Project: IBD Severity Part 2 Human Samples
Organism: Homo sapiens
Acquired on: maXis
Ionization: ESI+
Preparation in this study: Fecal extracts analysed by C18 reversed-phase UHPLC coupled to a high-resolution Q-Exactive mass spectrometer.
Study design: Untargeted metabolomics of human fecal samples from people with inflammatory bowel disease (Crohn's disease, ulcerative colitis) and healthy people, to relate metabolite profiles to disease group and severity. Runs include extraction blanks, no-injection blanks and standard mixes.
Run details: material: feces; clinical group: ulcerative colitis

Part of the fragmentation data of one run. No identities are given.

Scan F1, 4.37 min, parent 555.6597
80.0553 [0.17]
89.0598 [0.55]
102.0685 [0.22]
124.0805 [0.18]
133.0862 [1.00]
134.0900 [0.17]
144.0771 [0.64]
166.0910 [0.61]
177.1115 [0.74]
188.1027 [0.38]
210.1169 [0.29]
221.1389 [0.28]
232.1326 [0.23]
393.2056 [0.15]

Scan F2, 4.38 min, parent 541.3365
80.0551 [0.11]
89.0594 [0.52]
124.0800 [0.19]
133.0859 [1.00]
144.0767 [0.47]
146.0944 [0.15]
155.0966 [0.14]
166.0902 [0.34]
177.1121 [0.65]
188.1049 [0.22]
199.1305 [0.11]
221.1378 [0.15]
479.2056 [0.20]
481.2590 [0.11]

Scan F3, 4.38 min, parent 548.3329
80.0539 [0.13]
87.0435 [0.12]
89.0600 [0.60]
102.0682 [0.25]
124.0808 [0.30]
133.0855 [1.00]
144.0770 [0.29]
146.0936 [0.13]
155.0996 [0.22]
166.0901 [0.35]
177.1117 [0.53]
188.1030 [0.13]
210.1176 [0.12]
221.1368 [0.18]

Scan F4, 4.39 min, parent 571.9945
89.0598 [0.17]
133.0861 [0.17]
144.0775 [0.14]
166.0897 [0.22]
177.1138 [0.11]
188.1032 [0.10]
210.1184 [0.06]
221.1361 [0.06]
232.1289 [0.07]
254.1417 [0.08]
569.9762 [1.00]
570.3141 [1.00]

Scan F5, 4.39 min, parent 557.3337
80.0536 [0.14]
89.0602 [0.74]
102.0673 [0.31]
124.0808 [0.35]
133.0857 [1.00]
144.0769 [0.33]
155.0987 [0.14]
166.0900 [0.35]
177.1116 [0.52]
188.1034 [0.24]
210.1164 [0.20]
221.1389 [0.24]
555.3029 [0.39]
555.6397 [0.23]

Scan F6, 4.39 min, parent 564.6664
89.0598 [0.60]
124.0796 [0.11]
133.0862 [0.91]
137.0633 [0.17]
144.0769 [1.00]
166.0901 [0.80]
177.1122 [0.72]
188.1036 [0.63]
210.1170 [0.50]
221.1376 [0.20]
232.1311 [0.41]
235.7949 [0.11]
254.1435 [0.39]
265.1652 [0.09]

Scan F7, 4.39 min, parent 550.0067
80.0546 [0.19]
89.0597 [0.58]
102.0671 [0.28]
124.0803 [0.25]
133.0859 [1.00]
144.0775 [0.14]
146.0937 [0.15]
155.0985 [0.21]
166.0881 [0.11]
168.1072 [0.10]
177.1125 [0.61]
188.1035 [0.09]
210.1161 [0.09]
221.1387 [0.12]

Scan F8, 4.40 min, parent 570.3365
89.0598 [0.68]
102.0679 [0.14]
124.0809 [0.14]
133.0856 [1.00]
134.0906 [0.10]
144.0768 [0.80]
166.0911 [0.43]
177.1115 [0.61]
188.1027 [0.31]
210.1171 [0.24]
221.1390 [0.25]
232.1313 [0.21]
276.1541 [0.16]
437.2392 [0.12]

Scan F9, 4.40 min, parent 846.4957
89.0585 [0.36]
105.0382 [0.30]
133.0863 [0.49]
155.0978 [0.30]
232.1313 [0.39]
593.3252 [0.44]
689.9304 [0.31]
835.4929 [0.38]
835.9879 [0.33]
843.4511 [0.36]
844.0165 [1.00]
844.5072 [0.56]

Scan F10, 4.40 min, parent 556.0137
80.0535 [0.11]
87.0437 [0.11]
89.0597 [0.52]
102.0676 [0.22]
124.0802 [0.39]
133.0854 [1.00]
144.0766 [0.59]
146.0945 [0.18]
155.0997 [0.19]
166.0900 [0.24]
177.1119 [0.49]
188.1031 [0.28]
210.1166 [0.11]
221.1386 [0.19]

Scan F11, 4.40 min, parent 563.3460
80.0552 [0.17]
87.0444 [0.11]
89.0599 [0.56]
102.0673 [0.31]
124.0812 [0.35]
133.0861 [1.00]
144.0765 [0.27]
146.0938 [0.18]
155.0988 [0.18]
166.0903 [0.27]
177.1125 [0.45]
188.1023 [0.25]
221.1381 [0.15]
232.1310 [0.09]

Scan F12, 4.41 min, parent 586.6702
89.0591 [0.17]
117.0901 [0.04]
133.0872 [0.22]
144.0769 [0.17]
166.0907 [0.26]
177.1110 [0.13]
188.1043 [0.15]
210.1144 [0.09]
221.1337 [0.07]
232.1299 [0.11]
343.1704 [0.04]
375.2001 [0.04]
584.6549 [0.95]
584.9881 [1.00]

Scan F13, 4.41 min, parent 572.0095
80.0549 [0.13]
89.0596 [0.44]
102.0676 [0.18]
124.0800 [0.35]
133.0858 [1.00]
144.0763 [0.48]
146.0930 [0.21]
155.0991 [0.11]
166.0900 [0.35]
177.1119 [0.65]
188.1039 [0.20]
221.1385 [0.18]
569.9776 [0.17]
570.3149 [0.12]

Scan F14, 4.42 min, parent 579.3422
89.0600 [0.51]
102.0678 [0.11]
124.0800 [0.14]
133.0861 [1.00]
144.0773 [0.50]
155.0996 [0.18]
166.0902 [0.72]
175.0929 [0.10]
177.1123 [0.69]
188.1034 [0.59]
210.1179 [0.36]
221.1387 [0.20]
232.1291 [0.28]
254.1422 [0.24]

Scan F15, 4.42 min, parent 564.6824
80.0550 [0.15]
87.0444 [0.09]
89.0601 [0.45]
102.0672 [0.25]
124.0814 [0.38]
133.0859 [1.00]
144.0770 [0.10]
146.0928 [0.25]
155.0986 [0.26]
166.0894 [0.09]
168.1078 [0.08]
177.1128 [0.42]
199.1242 [0.08]
221.1405 [0.17]

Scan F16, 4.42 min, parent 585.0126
89.0601 [0.57]
102.0674 [0.19]
124.0804 [0.28]
133.0862 [1.00]
144.0770 [0.69]
146.0945 [0.12]
155.0995 [0.17]
166.0910 [0.37]
177.1113 [0.57]
188.1030 [0.20]
210.1160 [0.16]
221.1401 [0.33]
232.1289 [0.25]
254.1415 [0.15]

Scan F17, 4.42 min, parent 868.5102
88.0463 [0.39]
133.0878 [0.43]
150.0618 [0.33]
177.1105 [0.38]
210.1159 [0.57]
309.1994 [0.45]
577.1746 [0.66]
591.2338 [0.57]
644.0074 [0.33]
701.4295 [0.37]
866.0254 [0.75]
866.5185 [1.00]

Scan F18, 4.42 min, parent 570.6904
89.0602 [0.56]
102.0679 [0.23]
124.0810 [0.23]
133.0866 [1.00]
144.0777 [0.60]
146.0932 [0.23]
155.0986 [0.11]
166.0905 [0.53]
177.1124 [0.59]
188.1027 [0.18]
210.1169 [0.15]
221.1386 [0.27]
349.1788 [0.12]
481.2645 [0.11]

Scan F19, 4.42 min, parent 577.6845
89.0593 [0.46]
102.0677 [0.24]
124.0814 [0.35]
133.0860 [1.00]
134.0888 [0.10]
144.0770 [0.22]
146.0940 [0.14]
155.0986 [0.24]
166.0891 [0.24]
177.1124 [0.60]
188.1031 [0.21]
210.1166 [0.12]
221.1381 [0.11]
232.1286 [0.10]

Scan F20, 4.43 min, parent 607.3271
89.0601 [0.03]
133.0873 [0.06]
180.1001 [0.15]
181.1073 [0.04]
303.1704 [1.00]
304.1749 [0.11]
484.2449 [0.07]
586.6559 [0.10]
586.9982 [0.10]
587.9896 [0.03]
591.9777 [0.07]
592.3193 [0.07]
592.6482 [0.03]
605.3359 [0.06]

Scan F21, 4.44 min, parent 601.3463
89.0601 [0.31]
102.0673 [0.07]
124.0793 [0.09]
133.0860 [0.40]
144.0771 [0.30]
166.0907 [0.29]
177.1124 [0.23]
188.1039 [0.23]
210.1159 [0.12]
221.1391 [0.11]
232.1307 [0.12]
254.1429 [0.14]
599.3285 [1.00]
599.6630 [0.93]

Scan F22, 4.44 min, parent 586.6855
89.0603 [0.46]
102.0669 [0.17]
124.0807 [0.24]
133.0858 [1.00]
144.0769 [0.40]
146.0931 [0.12]
155.0994 [0.11]
166.0904 [0.36]
177.1122 [0.48]
188.1034 [0.17]
221.1404 [0.14]
232.1282 [0.09]
584.6547 [0.09]
584.9836 [0.09]

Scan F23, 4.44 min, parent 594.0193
89.0597 [0.48]
102.0673 [0.16]
124.0806 [0.26]
133.0861 [1.00]
144.0766 [0.38]
155.0983 [0.13]
166.0901 [0.39]
177.1122 [0.59]
188.1031 [0.25]
210.1162 [0.16]
232.1303 [0.21]
254.1432 [0.16]
343.1643 [0.15]
591.3190 [0.20]

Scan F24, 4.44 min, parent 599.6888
89.0601 [0.65]
102.0678 [0.11]
124.0816 [0.11]
133.0862 [1.00]
144.0777 [0.55]
146.0931 [0.13]
155.0980 [0.21]
166.0910 [0.67]
177.1122 [0.64]
188.1029 [0.28]
210.1165 [0.24]
221.1373 [0.36]
232.1293 [0.12]
254.1411 [0.10]

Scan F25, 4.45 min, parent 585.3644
80.0541 [0.14]
87.0444 [0.12]
89.0597 [0.72]
102.0676 [0.27]
124.0808 [0.20]
133.0858 [1.00]
144.0766 [0.42]
146.0931 [0.19]
155.0989 [0.14]
166.0908 [0.32]
177.1115 [0.76]
188.1040 [0.17]
221.1397 [0.28]
525.2853 [0.09]

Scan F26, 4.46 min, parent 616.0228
89.0601 [0.67]
102.0672 [0.19]
124.0801 [0.25]
133.0862 [0.97]
144.0769 [0.48]
155.0994 [0.12]
166.0901 [0.50]
177.1122 [0.71]
188.1035 [0.25]
210.1165 [0.24]
221.1405 [0.20]
232.1316 [0.24]
614.0034 [1.00]
614.3401 [0.95]

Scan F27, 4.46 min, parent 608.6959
89.0596 [0.34]
102.0669 [0.20]
124.0807 [0.30]
133.0861 [1.00]
144.0772 [0.23]
146.0940 [0.16]
155.0989 [0.15]
166.0895 [0.27]
177.1123 [0.48]
180.1012 [0.22]
188.1033 [0.21]
210.1165 [0.15]
303.1695 [0.93]
304.1743 [0.15]

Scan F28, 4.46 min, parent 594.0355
87.0433 [0.17]
89.0596 [0.71]
102.0676 [0.41]
124.0805 [0.45]
133.0858 [1.00]
146.0941 [0.15]
155.0991 [0.30]
177.1119 [0.59]
188.1042 [0.15]
199.1230 [0.13]
221.1380 [0.17]
343.1639 [0.19]
591.3184 [0.30]
592.3185 [0.15]

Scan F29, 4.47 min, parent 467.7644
89.0596 [1.00]
124.0800 [0.43]
133.0854 [0.90]
137.0616 [0.49]
144.0770 [0.47]
146.0936 [0.43]
166.0876 [0.46]
177.1124 [0.36]
188.1024 [0.28]
218.0993 [0.30]
221.1393 [0.25]
240.1153 [0.24]
466.2526 [0.68]
467.7585 [0.34]

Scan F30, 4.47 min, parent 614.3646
89.0592 [0.54]
102.0678 [0.30]
124.0807 [0.29]
133.0858 [1.00]
144.0769 [0.45]
146.0935 [0.23]
166.0893 [0.42]
177.1113 [0.57]
180.1003 [0.14]
188.1023 [0.28]
210.1160 [0.23]
221.1378 [0.18]
232.1299 [0.16]
303.1706 [0.20]

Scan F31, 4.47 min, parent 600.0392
89.0597 [0.63]
102.0680 [0.22]
124.0799 [0.25]
133.0856 [1.00]
144.0773 [0.50]
146.0948 [0.10]
155.0973 [0.14]
166.0905 [0.36]
175.0967 [0.13]
177.1124 [0.50]
188.1024 [0.16]
210.1145 [0.15]
221.1385 [0.20]
232.1305 [0.19]

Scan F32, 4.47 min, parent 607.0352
80.0546 [0.12]
89.0589 [0.54]
102.0676 [0.35]
124.0809 [0.41]
133.0858 [1.00]
144.0769 [0.13]
146.0929 [0.19]
155.0990 [0.20]
166.0897 [0.13]
177.1125 [0.60]
180.1021 [0.17]
188.1029 [0.11]
221.1382 [0.12]
303.1699 [0.55]

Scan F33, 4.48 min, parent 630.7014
89.0584 [0.66]
102.0660 [0.19]
124.0795 [0.15]
133.0836 [1.00]
144.0745 [0.52]
155.0966 [0.16]
166.0878 [0.37]
177.1089 [0.47]
188.1011 [0.30]
210.1140 [0.14]
221.1358 [0.18]
232.1253 [0.12]
628.6685 [0.34]
629.0041 [0.28]

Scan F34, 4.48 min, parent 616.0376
89.0582 [0.72]
102.0670 [0.20]
124.0794 [0.25]
133.0835 [1.00]
144.0744 [0.45]
166.0873 [0.45]
177.1089 [0.65]
188.1014 [0.30]
199.1213 [0.13]
210.1142 [0.19]
221.1354 [0.26]
232.1252 [0.21]
393.2057 [0.13]
437.2278 [0.15]

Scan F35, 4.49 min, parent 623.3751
89.0586 [0.53]
102.0657 [0.27]
124.0793 [0.27]
133.0839 [1.00]
144.0744 [0.27]
146.0917 [0.14]
155.0965 [0.33]
166.0871 [0.25]
177.1092 [0.57]
188.0999 [0.19]
199.1229 [0.15]
210.1126 [0.13]
221.1353 [0.24]
254.1378 [0.13]

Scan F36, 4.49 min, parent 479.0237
73.0278 [0.12]
89.0584 [0.56]
102.0658 [0.27]
133.0838 [1.00]
137.0615 [0.23]
144.0744 [0.38]
166.0880 [0.34]
174.0698 [0.12]
177.1103 [0.65]
188.1020 [0.20]
221.1346 [0.29]
437.2212 [0.15]
477.2477 [0.45]
477.4987 [0.34]

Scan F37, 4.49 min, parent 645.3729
89.0588 [0.12]
133.0844 [0.44]
144.0746 [0.29]
166.0877 [0.46]
177.1096 [0.14]
188.1003 [0.26]
210.1148 [0.28]
232.1263 [0.25]
235.7908 [0.20]
254.1392 [0.07]
276.1552 [0.10]
309.1805 [0.09]
643.3452 [0.87]
643.6773 [1.00]

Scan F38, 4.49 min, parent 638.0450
89.0583 [0.56]
133.0834 [0.89]
144.0748 [0.89]
166.0871 [1.00]
177.1104 [0.48]
188.1015 [0.78]
206.7735 [0.12]
210.1131 [0.41]
221.1336 [0.27]
232.1259 [0.40]
235.7900 [0.16]
254.1387 [0.29]
276.1526 [0.11]
309.1852 [0.12]

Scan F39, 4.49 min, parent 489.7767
89.0581 [0.21]
133.0842 [0.20]
144.0760 [0.27]
146.0922 [0.08]
166.0880 [0.31]
177.1105 [0.13]
188.1022 [0.13]
232.1250 [0.09]
283.1706 [0.07]
486.7544 [0.15]
487.0075 [0.16]
487.2514 [0.10]
488.0266 [0.09]
488.2574 [1.00]

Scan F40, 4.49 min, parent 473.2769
80.0542 [0.15]
89.0587 [0.77]
102.0659 [0.30]
124.0790 [0.31]
133.0838 [1.00]
137.0599 [0.20]
144.0756 [0.37]
146.0919 [0.16]
166.0900 [0.15]
177.1108 [0.38]
221.1365 [0.11]
227.0999 [0.13]
232.1269 [0.12]
437.2289 [0.14]

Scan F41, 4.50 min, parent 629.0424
89.0588 [0.58]
102.0651 [0.21]
124.0798 [0.26]
133.0845 [1.00]
144.0753 [0.42]
146.0917 [0.12]
155.0975 [0.21]
166.0876 [0.45]
177.1090 [0.77]
188.1016 [0.33]
210.1134 [0.32]
221.1348 [0.22]
232.1242 [0.14]
329.1437 [0.12]

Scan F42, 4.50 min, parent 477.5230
80.0534 [0.19]
89.0580 [0.87]
102.0661 [0.76]
124.0794 [0.52]
131.0692 [0.15]
133.0834 [1.00]
137.0591 [0.14]
144.0748 [0.35]
155.0956 [0.12]
166.0885 [0.24]
177.1084 [0.50]
221.1375 [0.17]
345.2101 [0.25]
437.2312 [0.13]

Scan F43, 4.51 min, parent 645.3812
89.0569 [0.67]
102.0647 [0.16]
124.0775 [0.28]
133.0815 [1.00]
144.0724 [0.39]
146.0903 [0.13]
166.0848 [0.33]
168.1020 [0.11]
177.1069 [0.64]
188.0980 [0.33]
221.1324 [0.24]
232.1242 [0.14]
643.3338 [0.26]
643.6700 [0.18]

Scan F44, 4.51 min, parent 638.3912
87.0416 [0.10]
89.0570 [0.43]
102.0649 [0.24]
124.0764 [0.32]
133.0819 [1.00]
144.0732 [0.15]
146.0892 [0.22]
155.0949 [0.20]
166.0854 [0.20]
177.1067 [0.57]
188.0968 [0.13]
199.1190 [0.09]
210.1105 [0.09]
221.1320 [0.21]

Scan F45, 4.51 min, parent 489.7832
89.0575 [0.88]
102.0638 [0.27]
124.0778 [0.36]
133.0817 [1.00]
134.0848 [0.16]
144.0727 [0.58]
166.0847 [0.59]
177.1075 [0.54]
188.0966 [0.17]
190.1131 [0.16]
210.1124 [0.17]
221.1325 [0.33]
481.2438 [0.17]
488.2495 [0.35]

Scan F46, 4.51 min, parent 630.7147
89.0572 [0.51]
102.0643 [0.12]
124.0764 [0.18]
131.0648 [0.11]
133.0820 [1.00]
144.0721 [0.49]
146.0901 [0.16]
166.0848 [0.52]
177.1061 [0.52]
188.0989 [0.21]
210.1106 [0.22]
221.1335 [0.14]
232.1217 [0.14]
329.1396 [0.29]

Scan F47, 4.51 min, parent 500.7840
89.0568 [0.22]
102.0653 [0.10]
124.0760 [0.15]
133.0812 [0.22]
144.0724 [0.30]
166.0871 [0.14]
177.1058 [0.17]
188.0976 [0.21]
232.1203 [0.11]
345.1323 [0.23]
346.1347 [0.09]
497.7527 [0.12]
497.9972 [0.14]
499.2554 [1.00]

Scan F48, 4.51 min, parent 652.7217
89.0572 [0.58]
102.0638 [0.18]
124.0766 [0.17]
133.0816 [1.00]
144.0719 [0.52]
146.0891 [0.13]
166.0849 [0.87]
177.1075 [0.65]
188.0977 [0.54]
210.1102 [0.34]
221.1323 [0.30]
232.1244 [0.31]
254.1355 [0.30]
276.1470 [0.20]

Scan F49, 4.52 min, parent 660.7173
89.0573 [0.54]
133.0824 [1.00]
144.0724 [0.70]
166.0848 [0.52]
177.1057 [0.61]
188.0977 [0.33]
210.1113 [0.37]
221.1327 [0.23]
232.1218 [0.31]
254.1357 [0.17]
658.0112 [0.36]
658.3483 [0.51]
658.6818 [0.34]
659.0117 [0.22]

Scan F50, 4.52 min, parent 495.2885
80.0521 [0.16]
89.0571 [0.66]
102.0648 [0.33]
124.0772 [0.27]
133.0812 [1.00]
137.0588 [0.09]
144.0737 [0.37]
146.0891 [0.13]
166.0854 [0.38]
177.1072 [0.35]
178.1101 [0.09]
188.0987 [0.17]
210.1098 [0.17]
232.1227 [0.14]

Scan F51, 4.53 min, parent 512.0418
89.0563 [0.13]
124.0772 [0.06]
133.0823 [0.16]
144.0729 [0.19]
166.0869 [0.14]
177.1085 [0.13]
188.0977 [0.14]
210.1111 [0.05]
221.1281 [0.05]
254.1322 [0.07]
509.0078 [0.10]
509.2605 [0.14]
510.2624 [1.00]
510.5128 [0.81]

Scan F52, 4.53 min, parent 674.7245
89.0571 [0.54]
133.0834 [0.89]
134.0857 [0.22]
144.0728 [0.47]
146.0896 [0.19]
166.0848 [0.63]
177.1081 [1.00]
188.0987 [0.82]
210.1124 [0.20]
221.1309 [0.21]
232.1222 [0.26]
254.1346 [0.32]
672.6846 [0.76]
673.0202 [0.95]

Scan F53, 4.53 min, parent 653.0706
80.0522 [0.08]
89.0575 [0.43]
102.0658 [0.10]
124.0772 [0.31]
133.0817 [1.00]
146.0900 [0.18]
155.0953 [0.30]
166.0859 [0.18]
168.1031 [0.12]
177.1078 [0.63]
188.0984 [0.11]
199.1207 [0.09]
221.1303 [0.18]
232.1243 [0.10]

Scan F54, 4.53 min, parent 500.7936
80.0519 [0.17]
87.0426 [0.10]
89.0570 [0.62]
102.0647 [0.34]
124.0783 [0.22]
133.0822 [1.00]
144.0731 [0.28]
155.0939 [0.15]
166.0848 [0.17]
177.1079 [0.45]
188.0975 [0.17]
210.1106 [0.14]
221.1306 [0.22]
499.2587 [0.17]

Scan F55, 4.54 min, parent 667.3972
89.0573 [0.56]
102.0655 [0.18]
124.0768 [0.22]
133.0816 [1.00]
144.0737 [0.40]
155.0950 [0.30]
166.0850 [0.42]
175.0885 [0.18]
177.1072 [0.81]
188.0986 [0.33]
199.1201 [0.18]
210.1113 [0.18]
221.1326 [0.27]
254.1343 [0.19]

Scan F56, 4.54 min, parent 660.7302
87.0417 [0.15]
89.0571 [0.56]
124.0765 [0.29]
133.0829 [1.00]
144.0733 [0.65]
146.0907 [0.17]
166.0851 [0.57]
177.1069 [0.54]
188.0971 [0.28]
199.1193 [0.17]
210.1113 [0.30]
221.1353 [0.26]
232.1247 [0.21]
243.1425 [0.16]

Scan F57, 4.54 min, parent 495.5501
73.0267 [0.12]
80.0528 [0.14]
87.0406 [0.11]
89.0578 [0.49]
102.0640 [0.45]
124.0779 [0.13]
133.0822 [1.00]
144.0738 [0.30]
146.0900 [0.13]
166.0855 [0.21]
177.1077 [0.62]
188.0955 [0.15]
221.1320 [0.15]
265.1572 [0.11]

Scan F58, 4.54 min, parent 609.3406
124.0715 [0.05]
164.0648 [0.05]
180.0971 [1.00]
181.0999 [0.12]
182.0750 [0.07]
287.1317 [0.03]
303.1621 [0.44]
304.1624 [0.06]
305.1716 [0.03]
317.1467 [0.05]
343.1508 [0.02]
361.1666 [0.05]
484.2311 [0.14]
485.2299 [0.03]

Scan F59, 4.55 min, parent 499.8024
73.0267 [0.20]
80.0520 [0.23]
87.0408 [0.12]
89.0573 [0.68]
102.0649 [0.45]
124.0771 [0.63]
133.0821 [1.00]
144.0733 [0.18]
155.0950 [0.16]
166.0845 [0.22]
175.0865 [0.10]
177.1083 [0.48]
199.1199 [0.13]
221.1303 [0.12]

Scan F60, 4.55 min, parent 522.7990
89.0593 [0.64]
102.0662 [0.22]
124.0794 [0.12]
133.0851 [0.85]
137.0620 [0.14]
144.0749 [0.68]
166.0871 [0.41]
175.0889 [0.12]
177.1096 [0.39]
188.1011 [0.25]
210.1138 [0.30]
221.1358 [0.34]
481.2553 [0.14]
521.2772 [1.00]

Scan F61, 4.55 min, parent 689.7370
89.0585 [0.55]
124.0788 [0.35]
133.0840 [1.00]
144.0753 [0.52]
166.0887 [0.54]
177.1106 [0.52]
188.1014 [0.42]
210.1128 [0.24]
221.1361 [0.22]
232.1259 [0.35]
254.1395 [0.19]
687.3745 [0.26]
687.7076 [0.27]
688.0380 [0.19]

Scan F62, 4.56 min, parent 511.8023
73.0276 [0.15]
80.0538 [0.16]
89.0582 [0.66]
102.0657 [0.28]
124.0790 [0.35]
133.0844 [1.00]
144.0756 [0.19]
146.0930 [0.12]
155.0963 [0.10]
166.0885 [0.14]
177.1100 [0.52]
188.1011 [0.12]
221.1353 [0.15]
510.2687 [0.11]

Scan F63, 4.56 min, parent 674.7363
89.0588 [0.60]
102.0677 [0.20]
124.0784 [0.34]
133.0843 [1.00]
144.0758 [0.27]
146.0919 [0.11]
155.0969 [0.14]
166.0879 [0.43]
177.1096 [0.73]
188.1002 [0.39]
199.1240 [0.11]
210.1151 [0.19]
221.1360 [0.25]
232.1276 [0.16]

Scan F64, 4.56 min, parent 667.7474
80.0527 [0.10]
89.0583 [0.55]
102.0659 [0.26]
124.0805 [0.30]
133.0843 [1.00]
146.0920 [0.17]
155.0965 [0.34]
166.0878 [0.13]
175.0942 [0.10]
177.1097 [0.70]
188.1023 [0.21]
199.1269 [0.14]
221.1356 [0.22]
265.1607 [0.16]

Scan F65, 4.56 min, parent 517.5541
80.0534 [0.10]
89.0588 [0.50]
102.0666 [0.21]
124.0793 [0.28]
133.0841 [1.00]
144.0754 [0.30]
146.0919 [0.15]
166.0886 [0.34]
168.1037 [0.09]
177.1097 [0.39]
188.1003 [0.18]
221.1362 [0.14]
232.1268 [0.10]
481.2582 [0.08]

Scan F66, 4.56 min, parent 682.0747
87.0435 [0.11]
89.0587 [0.53]
102.0661 [0.13]
124.0792 [0.23]
133.0847 [1.00]
144.0749 [0.14]
146.0924 [0.19]
155.0979 [0.31]
166.0892 [0.21]
177.1099 [0.63]
188.1021 [0.18]
199.1230 [0.23]
221.1362 [0.22]
232.1259 [0.10]

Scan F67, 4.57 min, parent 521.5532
73.0276 [0.14]
80.0534 [0.17]
89.0582 [0.66]
102.0659 [0.32]
124.0790 [0.39]
133.0845 [1.00]
137.0623 [0.15]
144.0756 [0.69]
146.0920 [0.23]
166.0880 [0.50]
177.1094 [0.72]
188.1018 [0.31]
221.1349 [0.17]
232.1264 [0.13]

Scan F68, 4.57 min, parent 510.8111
73.0263 [0.12]
80.0532 [0.20]
87.0426 [0.14]
89.0588 [0.74]
102.0658 [0.40]
124.0794 [0.37]
133.0843 [1.00]
134.0892 [0.09]
144.0754 [0.13]
146.0925 [0.13]
155.0970 [0.17]
166.0894 [0.12]
177.1104 [0.48]
221.1354 [0.14]

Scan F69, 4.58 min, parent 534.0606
89.0602 [0.57]
102.0674 [0.21]
124.0807 [0.20]
133.0859 [1.00]
137.0639 [0.12]
144.0766 [0.53]
146.0951 [0.13]
166.0904 [0.44]
177.1124 [0.56]
188.1032 [0.27]
210.1153 [0.25]
221.1363 [0.19]
532.2903 [0.44]
532.5400 [0.55]

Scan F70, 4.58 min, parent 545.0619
89.0603 [0.15]
133.0853 [0.21]
144.0772 [0.18]
166.0915 [0.12]
177.1123 [0.13]
188.1028 [0.12]
210.1164 [0.10]
221.1375 [0.08]
232.1278 [0.12]
542.0447 [0.11]
542.2886 [0.07]
542.5342 [0.06]
543.2992 [0.91]
543.5490 [1.00]

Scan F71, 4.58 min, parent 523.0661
80.0540 [0.15]
87.0444 [0.07]
89.0596 [0.42]
102.0675 [0.37]
124.0802 [0.25]
131.0682 [0.06]
133.0858 [1.00]
144.0765 [0.13]
146.0941 [0.15]
155.0986 [0.14]
166.0895 [0.09]
168.1056 [0.07]
177.1130 [0.50]
188.1030 [0.07]

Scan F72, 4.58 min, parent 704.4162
89.0595 [0.49]
102.0676 [0.27]
124.0796 [0.24]
133.0863 [1.00]
144.0770 [0.32]
166.0896 [0.45]
177.1119 [0.80]
188.1033 [0.53]
210.1169 [0.44]
221.1388 [0.52]
232.1291 [0.39]
254.1431 [0.36]
265.1651 [0.21]
644.0125 [0.20]

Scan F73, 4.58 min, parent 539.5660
89.0599 [1.00]
102.0674 [0.18]
124.0802 [0.19]
133.0861 [1.00]
144.0767 [0.84]
155.0991 [0.24]
166.0897 [0.95]
175.0853 [0.33]
177.1118 [0.82]
188.1029 [0.67]
210.1158 [0.60]
221.1387 [0.31]
232.1314 [0.41]
254.1440 [0.36]

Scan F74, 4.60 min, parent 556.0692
89.0599 [0.44]
133.0856 [0.42]
144.0775 [0.42]
166.0894 [0.30]
175.0918 [0.09]
177.1122 [0.32]
188.1032 [0.26]
210.1165 [0.20]
221.1402 [0.14]
232.1311 [0.10]
254.1438 [0.15]
553.0478 [0.12]
554.3027 [0.90]
554.5545 [1.00]

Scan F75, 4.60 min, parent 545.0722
80.0544 [0.19]
89.0591 [0.63]
102.0677 [0.25]
124.0813 [0.29]
133.0860 [1.00]
144.0770 [0.40]
146.0934 [0.33]
155.0985 [0.19]
166.0907 [0.32]
177.1123 [0.60]
188.1024 [0.27]
210.1160 [0.26]
221.1385 [0.19]
543.5461 [0.17]

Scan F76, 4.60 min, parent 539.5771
80.0543 [0.13]
89.0599 [0.79]
102.0681 [0.39]
124.0803 [0.31]
133.0858 [1.00]
144.0768 [0.49]
146.0933 [0.27]
155.0994 [0.15]
166.0894 [0.43]
168.1082 [0.11]
177.1130 [0.55]
188.1034 [0.34]
210.1166 [0.14]
221.1388 [0.21]

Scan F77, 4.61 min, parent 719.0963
89.0599 [0.61]
102.0685 [0.19]
124.0801 [0.34]
133.0867 [0.98]
144.0761 [0.48]
146.0968 [0.40]
155.0987 [0.22]
166.0906 [0.77]
177.1124 [0.92]
188.1044 [1.00]
210.1197 [0.51]
221.1371 [0.52]
232.1284 [0.43]
254.1421 [0.16]

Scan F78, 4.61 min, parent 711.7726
89.0603 [0.34]
102.0675 [0.23]
124.0805 [0.31]
133.0868 [1.00]
144.0753 [0.11]
146.0932 [0.19]
155.1000 [0.32]
161.1172 [0.12]
166.0897 [0.14]
168.1059 [0.17]
177.1118 [0.82]
188.1031 [0.15]
199.1258 [0.13]
221.1376 [0.28]

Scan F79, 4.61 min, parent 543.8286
73.0279 [0.09]
80.0548 [0.13]
89.0596 [0.56]
102.0679 [0.35]
124.0804 [0.37]
133.0860 [1.00]
144.0764 [0.16]
146.0930 [0.14]
155.0989 [0.19]
166.0911 [0.12]
175.0959 [0.08]
177.1116 [0.50]
188.1038 [0.10]
221.1390 [0.15]

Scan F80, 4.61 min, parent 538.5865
80.0547 [0.14]
89.0597 [0.72]
102.0679 [0.28]
124.0802 [0.35]
133.0856 [1.00]
144.0771 [0.30]
146.0928 [0.20]
155.0969 [0.12]
166.0901 [0.20]
168.1068 [0.12]
177.1128 [0.48]
188.1040 [0.14]
221.1400 [0.11]
393.2123 [0.11]

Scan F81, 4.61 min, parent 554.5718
89.0599 [0.61]
102.0681 [0.37]
124.0811 [0.30]
133.0856 [1.00]
144.0769 [0.44]
146.0947 [0.19]
155.0971 [0.12]
166.0898 [0.36]
177.1123 [0.63]
188.1029 [0.29]
210.1166 [0.16]
221.1375 [0.16]
232.1297 [0.14]
254.1419 [0.14]

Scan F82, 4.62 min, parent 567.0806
89.0598 [0.75]
102.0679 [0.35]
124.0803 [0.37]
133.0860 [1.00]
144.0766 [0.69]
146.0932 [0.19]
166.0901 [0.71]
177.1123 [0.63]
188.1026 [0.57]
210.1170 [0.25]
221.1373 [0.21]
232.1281 [0.26]
565.3102 [0.58]
565.5608 [0.63]

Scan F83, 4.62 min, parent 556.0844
73.0278 [0.11]
80.0546 [0.14]
87.0447 [0.12]
89.0598 [0.65]
102.0677 [0.37]
124.0809 [0.42]
133.0860 [1.00]
144.0772 [0.18]
146.0935 [0.21]
155.0982 [0.15]
166.0901 [0.21]
177.1120 [0.51]
210.1170 [0.10]
221.1396 [0.13]

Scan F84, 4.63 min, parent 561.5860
80.0549 [0.16]
89.0596 [0.55]
102.0678 [0.28]
124.0808 [0.32]
133.0861 [1.00]
144.0765 [0.46]
146.0934 [0.23]
155.0990 [0.21]
166.0895 [0.46]
177.1124 [0.53]
188.1037 [0.25]
221.1377 [0.13]
232.1296 [0.16]
254.1443 [0.11]

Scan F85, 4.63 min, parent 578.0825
89.0601 [0.33]
133.0864 [0.39]
144.0770 [0.32]
166.0895 [0.32]
177.1116 [0.33]
188.1028 [0.23]
210.1147 [0.14]
221.1349 [0.08]
232.1307 [0.08]
265.1398 [0.08]
571.0492 [0.08]
575.0582 [0.10]
576.3157 [0.81]
576.5656 [1.00]

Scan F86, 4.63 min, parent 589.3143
299.1407 [0.24]
343.1646 [0.15]
344.1692 [0.06]
346.1921 [0.06]
348.2062 [0.17]
392.1983 [0.13]
406.2122 [0.19]
421.2378 [0.21]
422.2392 [0.08]
447.2151 [0.07]
464.2177 [1.00]
465.2245 [0.82]
466.2338 [0.84]
467.2364 [0.22]

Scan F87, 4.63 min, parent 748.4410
89.0599 [0.42]
133.0857 [1.00]
144.0782 [0.43]
146.0921 [0.28]
166.0914 [0.55]
177.1125 [0.45]
178.1150 [0.12]
188.1026 [0.47]
210.1164 [0.34]
221.1396 [0.16]
232.1315 [0.21]
243.1532 [0.23]
254.1457 [0.24]
276.1550 [0.17]

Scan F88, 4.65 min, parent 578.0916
89.0599 [0.61]
102.0681 [0.24]
124.0806 [0.35]
133.0859 [1.00]
144.0767 [0.38]
146.0941 [0.14]
166.0897 [0.31]
177.1119 [0.49]
188.1030 [0.26]
210.1159 [0.15]
221.1400 [0.15]
232.1294 [0.12]
576.3162 [0.14]
576.5663 [0.19]

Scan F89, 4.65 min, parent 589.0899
89.0602 [0.17]
133.0859 [0.30]
144.0764 [0.21]
166.0902 [0.21]
177.1113 [0.19]
188.1035 [0.15]
232.1300 [0.08]
254.1424 [0.08]
464.2181 [0.85]
465.2242 [1.00]
466.2326 [0.87]
467.2369 [0.18]
587.3210 [0.20]
587.5730 [0.32]

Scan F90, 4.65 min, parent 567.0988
73.0287 [0.09]
80.0546 [0.17]
87.0438 [0.14]
89.0597 [0.58]
102.0677 [0.38]
124.0811 [0.40]
133.0858 [1.00]
144.0764 [0.18]
146.0939 [0.22]
155.0990 [0.18]
166.0897 [0.11]
177.1122 [0.49]
199.1245 [0.11]
221.1375 [0.17]

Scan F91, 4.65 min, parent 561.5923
73.0291 [0.12]
89.0595 [0.45]
102.0678 [0.31]
124.0801 [0.59]
133.0854 [1.00]
144.0765 [0.43]
146.0934 [0.29]
155.0983 [0.20]
166.0905 [0.19]
177.1130 [0.61]
188.1001 [0.21]
210.1149 [0.18]
221.1374 [0.17]
232.1281 [0.10]
